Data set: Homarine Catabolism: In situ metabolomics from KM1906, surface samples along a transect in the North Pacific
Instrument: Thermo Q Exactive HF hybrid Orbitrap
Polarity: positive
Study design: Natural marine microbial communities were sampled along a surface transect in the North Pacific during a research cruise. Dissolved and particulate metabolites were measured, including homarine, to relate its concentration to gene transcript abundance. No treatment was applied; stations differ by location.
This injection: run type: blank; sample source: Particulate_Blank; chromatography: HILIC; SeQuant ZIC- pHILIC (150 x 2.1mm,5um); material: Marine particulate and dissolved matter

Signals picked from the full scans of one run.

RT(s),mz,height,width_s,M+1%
825,97.992,3.4e5,120,-
835,367.094,3.4e6,148,6
837,215.081,3.5e5,4,-
837,348.968,3.1e5,9,32
837,224.979,2.9e5,8,-
837,114.559,1.6e5,80,-
839,60.065,8.6e5,122,-
840,119.069,1.7e5,52,-
841,396.914,1.9e5,41,21
841,223.977,1.6e5,49,-
845,265.004,3.8e5,52,-
846,137.983,4.8e5,33,-
847,252.977,2.7e5,30,-
847,135.032,1.9e5,22,-
848,260.001,1.7e5,42,-
849,651.499,3.4e5,13,28
849,60.058,2.8e5,37,-
849,678.888,2.1e5,19,-
849,814.902,1.9e5,22,27
849,364.014,1.6e5,18,-
849,448.900,9.3e5,24,-
849,594.003,5.2e5,17,-
849,535.507,3.3e5,15,-
849,702.856,1.8e5,25,40
849,577.974,1.5e5,19,-
850,114.559,2.4e5,29,-
850,292.942,2.2e5,31,-
850,759.453,2.0e5,13,-
850,220.024,1.9e5,37,-
850,134.027,1.7e5,17,-
851,95.044,6.7e5,38,-
851,249.020,2.2e5,18,-
851,395.951,1.8e5,20,-
851,765.994,1.6e5,13,-
852,133.028,2.1e7,24,-
852,465.926,1.3e7,24,17
852,248.022,1.0e7,21,-
852,391.959,5.9e6,27,18
852,276.965,5.4e6,33,-
852,580.920,5.3e6,22,19
852,695.914,4.8e6,21,20
852,478.010,4.7e6,19,6
852,593.004,4.6e6,18,-
852,363.016,4.6e6,21,-
852,707.998,3.2e6,17,19
852,230.995,2.8e6,22,-
852,317.991,2.4e6,32,16
852,810.908,1.8e6,20,22
852,822.992,1.5e6,17,27
852,294.975,1.5e6,33,-
852,595.000,1.1e6,17,7
852,367.959,1.1e6,24,18
852,135.024,1.0e6,24,-
852,250.018,9.1e5,21,-
852,293.991,7.8e5,27,17
852,252.965,7.5e5,26,14
852,496.866,7.4e5,26,26
852,575.977,7.1e5,17,8
852,765.495,6.0e5,12,76
852,650.501,5.9e5,14,-
852,94.546,5.5e5,65,-
852,469.918,4.9e5,22,-
852,699.908,4.1e5,21,15
852,345.989,2.8e5,20,-
852,568.836,2.2e5,26,40
852,366.910,2.0e5,26,-
852,690.971,1.8e5,14,-
852,816.950,1.8e5,15,-
852,701.956,1.8e5,10,61
852,512.879,1.6e5,23,-
853,350.932,4.1e6,27,16
853,368.943,1.6e6,27,16
853,494.869,1.5e6,25,-
853,203.998,9.8e5,44,-
853,420.901,8.4e5,36,34
853,365.011,6.0e5,21,-
853,584.913,3.3e5,22,-
853,450.896,3.0e5,23,-
853,232.991,2.6e5,22,-
853,700.861,2.5e5,25,-
853,597.959,1.9e5,22,-
853,481.904,1.9e5,20,-
853,563.893,1.6e5,18,-
853,536.505,1.6e5,9,-
853,461.928,1.6e5,34,40
854,460.983,6.5e5,18,-
854,103.051,3.4e5,30,-
854,73.532,1.9e5,30,-
854,270.975,1.6e5,30,-
855,204.995,1.2e6,43,-
855,480.005,7.9e5,19,8
855,82.538,4.7e5,36,-
855,94.547,3.6e5,63,-
855,511.896,3.3e5,28,31
855,296.972,3.0e5,34,-
855,609.863,2.9e5,27,-
855,369.955,2.7e5,22,-
855,116.002,2.6e5,21,-
855,683.831,2.0e5,23,-
855,535.896,2.0e5,29,-
